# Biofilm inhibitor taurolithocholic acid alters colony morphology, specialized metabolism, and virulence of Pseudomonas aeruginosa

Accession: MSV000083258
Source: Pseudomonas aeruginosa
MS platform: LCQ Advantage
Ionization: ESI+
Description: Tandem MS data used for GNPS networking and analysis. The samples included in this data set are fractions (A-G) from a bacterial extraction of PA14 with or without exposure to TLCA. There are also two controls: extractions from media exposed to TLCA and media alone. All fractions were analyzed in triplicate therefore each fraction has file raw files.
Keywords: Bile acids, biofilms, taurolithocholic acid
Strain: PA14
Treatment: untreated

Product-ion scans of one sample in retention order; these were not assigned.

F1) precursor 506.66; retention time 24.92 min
#m/z,Rel. Int.
282.43,118
289.07,244
348.57,999
362.78,121
368.41,302
374.07,288
388.29,237
391.02,183
394.95,143
406.65,449
432.69,91
436.50,102
474.32,350
475.52,141
478.07,86
478.97,621
497.53,188
504.63,355

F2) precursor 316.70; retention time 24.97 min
#m/z,Rel. Int.
116.11,356
137.90,214
176.06,421
178.56,246
196.58,496
206.20,193
210.44,610
222.69,999
230.49,315
236.50,377
239.39,203
240.53,259
254.78,191
272.03,213
272.67,162
283.86,140
298.72,298
308.68,699

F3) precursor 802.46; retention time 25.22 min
#m/z,Rel. Int.
355.72,223
387.31,148
410.86,171
413.01,119
439.49,232
472.18,629
475.54,334
529.28,66
593.48,353
622.10,45
631.12,250
645.59,203
653.89,252
669.33,999
747.59,270
764.40,449
784.28,792
800.92,944

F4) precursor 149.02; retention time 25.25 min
#m/z,Rel. Int.
101.90,59
114.73,35
116.68,999
120.79,18
129.13,16
129.88,38
134.49,306
136.59,160
148.64,161

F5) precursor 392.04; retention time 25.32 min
#m/z,Rel. Int.
112.72,48
149.00,999
150.03,49
163.13,64
166.77,530
180.68,56
259.54,29
260.41,150
278.74,640
279.78,55

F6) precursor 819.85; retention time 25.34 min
#m/z,Rel. Int.
428.51,356
439.03,480
496.79,238
583.07,251
587.89,126
664.42,161
676.35,316
690.40,240
717.90,117
730.87,527
740.99,903
742.53,717
744.95,223
772.85,999
776.84,106
788.15,102
789.00,138
819.50,310

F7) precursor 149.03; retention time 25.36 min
#m/z,Rel. Int.
91.11,17
102.01,32
115.80,40
116.63,999
117.69,34
129.67,22
133.32,64
134.49,428

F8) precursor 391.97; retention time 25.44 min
#m/z,Rel. Int.
112.64,25
149.02,999
150.09,41
162.97,17
165.49,16
166.18,12
166.79,558
167.67,29
180.70,61
258.74,17
260.45,165
277.88,18
278.74,679
279.88,30

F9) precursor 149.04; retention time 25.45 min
#m/z,Rel. Int.
73.52,36
104.99,81
110.48,16
115.51,25
116.65,999
119.70,25
129.87,39
130.81,173
132.48,55
134.40,391
148.70,264

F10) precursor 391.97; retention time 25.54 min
#m/z,Rel. Int.
112.64,17
149.02,999
150.26,12
159.58,18
163.13,49
166.78,517
180.75,50
259.49,45
260.52,158
278.11,21
278.77,495
279.70,21

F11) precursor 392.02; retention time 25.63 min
#m/z,Rel. Int.
112.66,30
149.02,999
149.99,22
163.03,35
166.06,18
166.76,619
180.76,43
259.34,35
259.95,47
260.60,132
278.03,40
278.75,687
279.68,15

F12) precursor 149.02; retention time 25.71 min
#m/z,Rel. Int.
106.94,15
115.43,53
116.68,999
130.12,44
134.48,241
148.68,176

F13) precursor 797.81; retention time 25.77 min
#m/z,Rel. Int.
476.71,999
486.16,350
713.48,625
734.67,46
740.19,383
754.39,279

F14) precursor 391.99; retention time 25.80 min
#m/z,Rel. Int.
112.57,38
149.04,999
150.11,35
163.10,21
166.05,37
166.79,476
167.81,19
180.67,36
260.41,145
277.95,25
278.72,551
279.74,48

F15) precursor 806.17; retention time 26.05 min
#m/z,Rel. Int.
413.06,995
414.07,999
415.11,284
432.75,69
443.08,110
448.49,58
493.54,34
507.09,136
560.83,66
637.08,94
660.52,70
685.67,151
713.26,56
737.83,67
746.94,124
757.07,121
759.20,115
791.56,94

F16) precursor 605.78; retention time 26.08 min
#m/z,Rel. Int.
313.40,240
369.47,243
370.70,102
380.63,102
410.53,87
425.07,103
426.01,625
479.32,84
481.59,231
483.17,176
493.10,999
493.79,153
506.21,110
513.47,103
549.19,435
549.87,143
595.00,394
597.01,182

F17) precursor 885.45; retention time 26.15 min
#m/z,Rel. Int.
270.78,258
361.63,260
492.11,999
493.08,707
494.93,441
504.99,377
509.18,231
511.23,338
523.60,695
526.33,292
682.26,468
696.34,571
709.21,425
780.01,517
783.46,268
786.34,260
853.48,293
885.27,335

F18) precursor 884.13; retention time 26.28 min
#m/z,Rel. Int.
334.81,416
381.00,152
492.08,134
493.03,277
524.39,999
539.37,211
557.03,339
591.86,121
687.59,384
708.00,246
720.22,236
770.97,130
777.47,230
783.78,137
786.73,146
792.69,256
836.56,107
868.42,112

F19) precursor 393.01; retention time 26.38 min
#m/z,Rel. Int.
112.51,17
148.35,21
149.04,999
150.10,604
151.12,28
163.13,22
166.79,606
167.76,277
168.86,19
180.71,38
258.79,29
260.25,84
261.56,176
278.03,49
278.85,367
279.80,656
280.66,72
374.86,83

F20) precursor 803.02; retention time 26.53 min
#m/z,Rel. Int.
319.87,176
336.85,215
396.22,429
466.69,235
589.18,166
595.68,255
631.62,143
656.91,712
675.59,933
680.33,999
703.77,324
729.34,312
739.91,236
756.18,504
761.08,200
783.83,289
785.07,294
803.33,280

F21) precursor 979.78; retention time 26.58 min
#m/z,Rel. Int.
281.04,242
324.96,109
327.09,325
344.49,105
356.87,92
358.55,619
414.83,129
428.80,999
502.93,137
523.16,299
560.29,164
605.45,515
614.21,132
620.42,113
729.23,244
868.56,381
917.19,96
979.56,592

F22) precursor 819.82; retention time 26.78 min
#m/z,Rel. Int.
264.84,276
424.51,134
523.41,525
527.49,303
591.03,189
595.99,480
633.76,297
659.30,109
697.89,211
700.67,431
714.13,225
733.41,97
758.73,233
773.03,999
783.98,320
801.27,312
803.28,276
819.44,448

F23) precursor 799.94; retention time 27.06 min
#m/z,Rel. Int.
412.55,643
495.83,487
542.59,504
568.13,353
590.71,294
594.72,999
598.94,503
604.28,260
629.96,389
633.62,618
664.90,365
666.55,662
700.97,354
727.23,297
740.37,426
746.90,245
759.63,783
800.22,253

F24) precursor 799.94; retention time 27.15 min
#m/z,Rel. Int.
390.02,260
440.50,999
455.05,66
483.26,117
618.58,434
661.32,159
662.22,62
674.54,85
679.02,249
686.85,37
718.03,73
739.89,732
763.23,347
766.99,59
781.11,128
783.56,86
798.28,446
800.11,33

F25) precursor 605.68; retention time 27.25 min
#m/z,Rel. Int.
250.76,72
258.08,66
313.96,89
369.65,247
410.14,214
418.39,81
425.27,132
425.90,241
437.29,53
440.32,68
464.32,112
478.64,121
482.82,77
493.27,567
549.34,463
594.44,123
595.11,999
596.01,223

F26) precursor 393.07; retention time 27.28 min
#m/z,Rel. Int.
112.55,69
148.96,999
149.92,815
150.91,234
163.08,59
165.78,42
166.74,510
167.76,482
168.81,40
180.82,59
182.84,40
260.63,165
261.60,146
262.63,123
277.30,50
278.75,410
279.81,945
280.83,170

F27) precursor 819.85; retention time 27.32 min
#m/z,Rel. Int.
267.84,291
410.65,366
429.28,358
468.02,999
493.20,685
524.31,379
550.54,563
616.78,569
672.45,274
706.96,519
713.15,223
733.56,298
754.25,551
769.32,420
773.27,619
800.85,427
802.77,315
820.09,271

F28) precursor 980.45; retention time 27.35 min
#m/z,Rel. Int.
281.05,371
298.54,297
312.95,306
341.07,318
355.06,396
358.66,314
366.96,247
389.64,815
428.78,999
502.71,908
590.21,412
642.55,776
714.31,273
914.95,323
943.59,251
948.31,253
961.97,573
971.31,460

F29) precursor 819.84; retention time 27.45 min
#m/z,Rel. Int.
266.86,198
374.68,55
429.16,101
471.56,271
494.18,91
507.70,195
549.90,999
556.51,122
582.86,129
622.87,213
642.10,130
656.04,334
707.23,219
726.23,95
727.37,222
731.74,145
756.35,257
819.54,176

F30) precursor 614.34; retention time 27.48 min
#m/z,Rel. Int.
196.40,123
264.73,161
332.38,92
344.73,76
378.64,103
387.32,176
394.50,76
397.81,138
415.00,477
419.89,175
436.83,117
456.96,297
476.31,148
487.94,132
499.20,94
569.12,999
576.21,149
597.03,237

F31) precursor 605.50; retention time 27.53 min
#m/z,Rel. Int.
192.57,87
222.81,52
278.80,64
307.01,89
351.55,57
362.68,88
369.58,280
409.83,96
425.64,446
478.35,151
482.96,88
493.12,438
493.83,132
514.23,116
523.85,73
549.20,727
594.91,999
595.96,253

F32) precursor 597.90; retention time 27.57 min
#m/z,Rel. Int.
222.83,305
278.84,283
298.96,462
305.73,264
310.51,227
354.76,272
361.70,310
362.70,330
382.78,259
403.13,291
417.58,999
466.47,385
467.14,604
484.99,423
522.50,230
578.89,703
579.71,315
592.31,308

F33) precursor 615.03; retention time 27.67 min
#m/z,Rel. Int.
279.89,79
283.04,70
318.34,80
344.61,217
378.42,206
406.05,98
420.16,86
434.03,136
456.77,564
457.87,113
513.19,101
518.90,118
558.16,104
569.09,999
570.01,143
570.90,78
582.08,107
597.10,283

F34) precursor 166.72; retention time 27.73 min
#m/z,Rel. Int.
119.91,234
121.03,29
124.79,30
134.49,149
148.97,999
151.62,57
152.64,109
166.62,115

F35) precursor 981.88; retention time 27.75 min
#m/z,Rel. Int.
298.71,416
300.88,324
312.56,593
325.14,300
344.22,691
354.93,619
355.88,433
356.67,495
358.31,628
359.31,486
360.53,952
416.66,373
428.92,951
429.78,254
430.83,999
479.26,259
502.49,359
981.58,334

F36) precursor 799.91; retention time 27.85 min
#m/z,Rel. Int.
310.88,240
434.04,50
442.96,47
567.50,67
603.62,999
607.12,219
642.30,337
649.55,136
662.86,129
673.36,104
685.78,187
686.91,433
695.29,237
714.50,79
716.24,294
763.32,127
768.41,97
781.41,430

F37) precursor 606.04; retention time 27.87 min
#m/z,Rel. Int.
306.71,47
313.67,89
362.29,80
370.01,51
381.19,58
388.15,34
410.14,112
418.58,78
425.76,224
437.01,81
464.28,68
482.85,136
493.04,315
493.66,87
494.51,46
549.33,456
595.04,999
596.10,129

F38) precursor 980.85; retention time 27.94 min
#m/z,Rel. Int.
280.96,472
298.75,216
312.39,140
313.50,208
345.59,206
354.89,361
357.75,263
358.94,999
371.76,191
400.99,211
428.84,399
430.02,816
434.03,170
468.43,300
502.72,492
503.76,483
794.32,174
963.25,133

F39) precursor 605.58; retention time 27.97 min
#m/z,Rel. Int.
204.68,51
313.62,82
329.00,52
351.85,63
354.03,60
369.72,206
410.25,214
425.62,441
437.06,110
476.29,41
478.52,50
482.89,181
493.06,953
493.70,46
496.38,70
549.20,806
594.95,999
595.95,91

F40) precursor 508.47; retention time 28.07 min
#m/z,Rel. Int.
257.58,362
264.95,968
319.93,525
336.88,449
352.21,336
359.94,670
365.21,546
365.97,449
368.13,646
369.23,999
381.75,718
382.69,781
390.39,417
395.61,801
403.31,365
416.28,650
425.57,324
479.67,875

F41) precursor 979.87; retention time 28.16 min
#m/z,Rel. Int.
280.93,130
298.66,216
312.68,160
325.05,246
330.89,148
355.03,386
358.26,370
372.58,184
414.83,137
428.80,294
502.85,252
606.04,183
620.39,123
763.95,143
862.09,125
926.45,118
944.20,146
979.71,999

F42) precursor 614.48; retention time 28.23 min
#m/z,Rel. Int.
210.70,149
307.41,347
322.65,247
344.94,103
378.72,180
387.75,125
415.07,105
420.16,307
453.83,94
456.92,327
462.80,140
498.80,130
501.90,174
517.16,104
556.07,172
557.95,97
568.98,999
571.25,128

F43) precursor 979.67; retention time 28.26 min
#m/z,Rel. Int.
298.58,622
312.80,230
325.14,323
341.03,171
354.82,251
356.16,260
357.80,260
358.45,583
368.77,140
385.50,143
428.70,420
446.61,373
502.98,405
632.15,167
637.56,140
648.14,169
882.17,140
979.54,999

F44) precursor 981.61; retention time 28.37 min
#m/z,Rel. Int.
280.91,548
325.11,999
340.38,888
342.36,398
355.11,376
358.39,945
359.35,659
360.93,555
372.45,359
414.94,681
428.74,770
429.87,925
431.13,297
503.52,484
631.62,379
825.39,377
907.70,542
913.57,388

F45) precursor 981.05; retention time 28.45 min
#m/z,Rel. Int.
280.98,121
282.83,556
298.57,688
325.07,108
342.88,376
344.75,104
354.85,692
358.56,491
359.41,687
414.87,678
428.88,845
429.77,999
488.24,129
502.62,223
503.59,515
654.45,77
659.99,292
944.63,175

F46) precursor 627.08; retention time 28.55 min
#m/z,Rel. Int.
254.60,291
324.07,117
484.52,187
494.73,797
499.27,267
515.25,663
571.80,446
595.06,270
601.42,999

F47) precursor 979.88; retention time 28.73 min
#m/z,Rel. Int.
281.02,230
296.73,197
298.55,356
340.84,234
344.58,534
354.70,208
358.17,621
358.80,100
371.08,141
372.32,93
403.09,100
414.91,248
418.80,96
428.89,999
502.80,342
925.36,117
941.07,204
947.64,81

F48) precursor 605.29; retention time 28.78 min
#m/z,Rel. Int.
176.41,195
190.71,28
201.71,41
278.27,58
325.86,64
354.01,81
362.23,279
410.19,105
410.89,202
425.64,384
464.48,90
482.88,115
492.97,185
499.46,138
549.11,437
576.25,18
595.06,999
601.29,29

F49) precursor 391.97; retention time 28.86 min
#m/z,Rel. Int.
112.61,25
149.03,999
150.17,17
166.12,37
166.77,493
167.65,10
180.85,11
260.42,151
261.04,18
277.46,18
278.76,474
279.95,11

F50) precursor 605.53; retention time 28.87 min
#m/z,Rel. Int.
194.38,126
306.84,249
353.84,111
362.28,203
363.05,143
387.95,137
409.81,214
414.16,231
417.61,385
418.44,209
425.71,187
463.15,123
482.50,339
492.99,999
516.97,115
548.99,465
595.02,758
596.06,324

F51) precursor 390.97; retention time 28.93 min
#m/z,Rel. Int.
111.81,19
112.66,30
148.32,22
149.02,999
166.10,19
166.78,470
259.96,72
260.56,102
277.64,12
278.72,707

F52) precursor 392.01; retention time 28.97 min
#m/z,Rel. Int.
112.70,40
149.01,999
150.04,20
166.73,522
258.89,14
260.50,144
278.72,636
279.74,11

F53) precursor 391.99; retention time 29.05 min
#m/z,Rel. Int.
112.50,51
149.04,999
150.00,15
166.76,512
168.01,11
180.56,13
259.13,16
260.43,152
261.48,13
277.81,20
278.73,685
279.78,29

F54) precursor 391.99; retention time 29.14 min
#m/z,Rel. Int.
112.69,43
148.14,18
149.02,999
149.97,42
166.73,473
167.69,22
180.74,11
260.45,138
278.72,671
279.66,17

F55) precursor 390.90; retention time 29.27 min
#m/z,Rel. Int.
112.59,38
149.03,999
165.91,24
166.75,617
260.35,167
277.67,12
278.73,746

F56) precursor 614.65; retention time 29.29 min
#m/z,Rel. Int.
196.16,117
344.77,449
359.05,95
390.95,132
437.15,92
455.05,122
456.98,639
463.39,488
499.57,232
516.93,216
518.22,292
558.15,234
569.05,999
570.07,400
574.61,150
575.28,242
576.34,478
611.02,254

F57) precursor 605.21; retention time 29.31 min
#m/z,Rel. Int.
232.83,40
306.31,364
354.01,108
358.31,33
362.14,551
370.89,286
410.04,126
413.75,164
416.40,25
418.55,554
425.92,186
482.97,152
484.37,81
492.87,651
496.30,35
549.10,769
594.85,999
601.37,133

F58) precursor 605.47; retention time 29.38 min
#m/z,Rel. Int.
259.11,127
296.33,99
313.65,293
334.60,127
362.86,118
414.41,175
418.46,407
428.45,119
464.79,116
482.81,221
493.01,196
493.61,224
549.21,750
549.86,118
559.28,149
576.88,105
594.94,999
596.17,298

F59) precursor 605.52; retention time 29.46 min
#m/z,Rel. Int.
185.79,65
250.41,83
352.41,120
353.96,84
409.75,65
418.33,102
425.77,120
437.01,69
473.98,180
482.26,95
483.07,65
488.61,58
493.22,401
549.23,675
575.55,59
594.20,61
595.02,999
596.13,105

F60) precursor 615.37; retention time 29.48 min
#m/z,Rel. Int.
204.67,238
234.51,291
335.35,138
337.35,175
344.69,188
385.56,208
390.86,361
408.03,347
427.97,391
456.99,611
458.99,360
464.80,220
526.04,187
532.38,243
569.05,999
569.98,938
570.99,611
606.45,155

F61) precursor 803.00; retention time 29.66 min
#m/z,Rel. Int.
284.42,651
413.37,69
434.00,289
475.14,97
525.41,265
562.88,213
606.71,240
613.50,124
615.15,142
630.60,189
631.43,999
645.27,50
723.56,126
729.22,130
769.42,209

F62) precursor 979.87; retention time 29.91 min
#m/z,Rel. Int.
280.90,637
298.51,237
314.10,80
327.48,181
340.89,163
342.40,91
344.54,464
354.65,304
358.24,686
358.88,86
372.66,133
401.22,89
428.83,999
446.78,65
502.20,93
502.82,806
630.77,265
944.59,222
